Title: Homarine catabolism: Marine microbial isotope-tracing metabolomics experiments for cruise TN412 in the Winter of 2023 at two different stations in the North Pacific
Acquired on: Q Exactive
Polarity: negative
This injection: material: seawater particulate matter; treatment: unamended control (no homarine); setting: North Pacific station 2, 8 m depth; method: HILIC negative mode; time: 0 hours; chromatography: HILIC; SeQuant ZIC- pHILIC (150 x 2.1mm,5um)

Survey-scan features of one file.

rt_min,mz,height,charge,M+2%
12.68,249.977,2.1e5,-,-
12.68,166.957,2.1e5,-,-
12.68,135.067,1.5e5,-,-
12.68,80.916,1.5e5,-,-
12.68,178.062,7.9e4,-,-
12.68,94.040,6.4e4,-,-
12.68,177.041,4.7e4,-,-
12.70,194.996,6.1e4,-,-
12.70,61.005,6.1e4,-,-
12.71,72.992,4.1e4,-,-
12.73,61.002,1.3e5,-,-
12.73,61.027,8.2e4,-,-
12.73,199.073,5.0e4,-,-
12.73,176.046,4.9e4,-,-
12.73,242.105,4.3e4,-,-
12.74,135.019,5.0e4,-,-
12.76,158.072,9.3e4,-,-
12.76,115.029,8.7e4,-,-
12.76,117.019,6.6e4,-,-
12.76,241.085,6.0e4,-,-
12.76,159.030,5.7e4,-,-
12.76,339.025,5.1e4,-,-
12.76,134.046,4.5e4,-,-
12.76,255.100,4.4e4,-,-
12.76,170.046,4.1e4,-,-
12.77,181.014,8.7e4,-,-
12.77,119.035,4.2e4,-,-
12.79,78.958,7.0e4,-,-
12.79,361.019,6.3e4,-,-
12.81,76.987,2.3e5,-,-
12.81,160.062,8.7e4,-,-
12.81,137.071,5.0e4,-,-
12.82,339.037,1.2e5,-,-
12.82,193.072,6.0e4,-,-
12.82,334.896,4.9e4,-,-
12.84,93.045,5.3e4,-,-
12.84,244.059,4.6e4,-,-
12.92,61.017,2.6e5,-,-
12.92,88.039,6.5e4,-,-
12.93,154.011,9.9e4,-,-
12.93,211.912,6.1e4,-,-
12.93,212.236,4.4e4,-,-
12.95,61.017,4.7e5,-,-
12.95,115.003,4.2e4,-,-
12.96,188.939,4.7e5,-,-
12.96,162.959,4.4e5,-,-
12.96,228.932,3.6e5,-,-
12.96,166.957,3.4e5,-,-
12.96,294.904,1.8e5,-,-
12.96,78.918,1.4e5,-,-
12.96,144.975,1.0e5,-,-
12.96,334.897,8.1e4,-,-
12.96,72.992,6.8e4,-,-
12.96,288.887,5.2e4,-,-
12.99,95.060,5.6e4,-,-
12.99,95.975,4.4e4,-,-
13.03,76.990,1.3e5,-,-
13.03,289.897,6.7e4,-,-
13.03,141.965,4.1e4,-,-
13.04,148.062,5.2e4,-,-
13.04,239.105,4.5e4,-,-
13.06,146.054,6.2e4,-,-
13.07,180.957,2.6e5,-,-
13.07,412.849,5.1e4,-,-
13.09,134.071,1.1e5,-,-
13.09,135.970,4.5e4,-,-
13.11,333.880,4.6e4,-,-
13.11,199.062,4.5e4,-,-
13.11,126.030,4.1e4,-,-
13.15,122.035,3.4e5,-,-
13.15,239.923,4.9e4,-,-
13.15,415.146,4.8e4,-,-
13.15,206.937,4.7e4,-,-
13.15,212.016,4.0e4,-,-
13.18,148.112,5.0e4,-,-
13.18,149.054,4.3e4,-,-
13.20,61.027,6.7e4,-,-
13.21,171.006,1.6e5,-,-
13.21,280.898,4.5e4,-,-
13.21,352.895,4.5e4,-,-
13.21,100.003,4.0e4,-,-
13.23,116.024,1.9e5,-,-
13.23,185.083,1.0e5,-,-
13.23,158.035,5.6e4,-,-
13.23,172.051,5.1e4,-,-
13.23,122.071,4.5e4,-,-
13.23,207.088,4.4e4,-,-
13.26,73.028,2.7e5,-,-
13.26,370.893,4.4e4,-,-
13.28,236.915,4.6e4,-,-
13.28,412.849,4.0e4,-,-
13.29,165.019,8.1e4,-,-
13.29,394.851,4.6e4,-,-
13.29,137.054,4.3e4,-,-
13.32,61.027,6.6e4,-,-
13.32,88.003,4.7e4,-,-
13.34,147.029,2.0e5,-,-
13.34,129.030,4.2e4,-,-
13.36,115.075,1.9e5,-,-
13.36,297.886,6.6e4,-,-
13.37,323.029,5.6e4,-,-
13.39,141.066,4.6e4,-,-
13.40,171.138,4.4e4,-,-
13.42,132.019,5.4e4,-,-
13.43,93.028,4.1e4,-,-
13.48,61.001,3.0e5,-,-
13.48,244.904,6.0e4,-,-
13.48,84.027,5.9e4,-,-
13.50,61.017,4.0e5,-,-
13.50,61.018,2.8e5,-,-
13.50,213.074,1.6e5,-,-
13.50,156.056,8.1e4,-,-
13.50,211.912,7.3e4,-,-
13.50,188.954,7.0e4,-,-
13.50,176.057,5.4e4,-,-
13.50,200.057,5.1e4,-,-
13.50,212.236,4.8e4,-,-
13.50,87.019,4.6e4,-,-
13.50,211.073,4.6e4,-,-
13.51,145.013,1.6e5,-,-
13.51,101.023,1.1e5,-,-
13.51,158.046,8.6e4,-,-
13.51,61.004,6.9e4,-,-
13.51,304.921,6.4e4,-,-
13.51,169.051,6.3e4,-,-
13.51,242.105,5.3e4,-,-
13.51,217.073,5.3e4,-,-
13.51,218.105,4.9e4,-,-
13.51,99.055,4.7e4,-,-
13.51,394.851,4.3e4,-,-
13.51,137.071,4.2e4,-,-
13.54,227.915,4.9e4,-,-
13.56,132.983,1.4e5,-,-
13.56,181.958,4.8e4,-,-
13.56,135.019,4.5e4,-,-
13.56,339.871,4.4e4,-,-
13.59,177.040,6.2e4,-,-
13.60,130.040,4.5e5,-,-
13.60,117.020,1.0e5,-,-
13.60,196.062,6.9e4,-,-
13.60,206.937,5.9e4,-,-
13.62,118.040,4.3e5,1,-
13.62,119.024,1.4e5,-,-
13.62,119.060,1.1e5,-,-
13.62,176.082,5.8e4,-,-
13.62,155.035,5.7e4,-,-
13.62,121.059,4.8e4,-,-
13.64,107.043,3.9e5,1,13
13.64,90.009,3.8e5,-,-
13.64,159.067,3.6e5,-,-
13.64,171.067,3.5e5,-,-
13.64,157.051,3.4e5,1,-
13.64,177.078,2.1e5,-,-
13.64,172.062,1.6e5,-,-
13.64,173.083,1.6e5,-,-
13.64,96.056,1.5e5,-,-
13.64,135.055,1.5e5,-,-
13.64,133.040,1.4e5,-,-
13.64,89.013,1.4e5,-,-
13.64,108.056,1.3e5,-,-
13.64,161.083,1.2e5,-,-
13.64,201.078,9.9e4,-,-
13.64,184.062,9.7e4,-,-
13.64,225.089,9.5e4,-,-
13.64,191.093,8.5e4,-,-
13.64,199.073,6.4e4,-,-
13.64,159.030,5.6e4,-,-
13.64,223.073,5.3e4,-,-
13.64,143.035,5.3e4,-,-
13.64,165.041,4.7e4,-,-
13.64,187.073,4.6e4,-,-
13.64,115.014,4.4e4,-,-
13.64,255.100,4.4e4,-,-
13.65,163.062,4.6e5,-,-
13.65,110.035,3.9e5,-,-
13.65,108.019,2.9e5,-,-
13.65,149.046,2.4e5,-,-
13.65,76.987,2.2e5,-,-
13.65,69.008,1.6e5,-,-
13.65,187.062,1.5e5,-,-
13.65,134.071,1.4e5,-,-
13.65,137.035,1.3e5,-,-
13.65,111.019,1.3e5,-,-
13.65,152.046,1.3e5,-,-
13.65,174.078,1.1e5,-,-
13.65,166.061,9.9e4,-,-
13.65,164.046,9.7e4,-,-
13.65,104.024,9.4e4,-,-
13.65,79.029,9.4e4,-,-
13.65,164.082,9.0e4,-,-
13.65,96.008,8.9e4,-,-
13.65,165.077,8.8e4,-,-
13.65,139.050,8.2e4,-,-
13.65,178.062,8.1e4,-,-
13.65,94.004,7.3e4,-,-
13.65,94.040,6.8e4,-,-
13.65,73.016,6.1e4,-,-
13.65,182.047,5.4e4,-,-
13.65,151.070,5.0e4,-,-
13.65,199.062,4.3e4,-,-
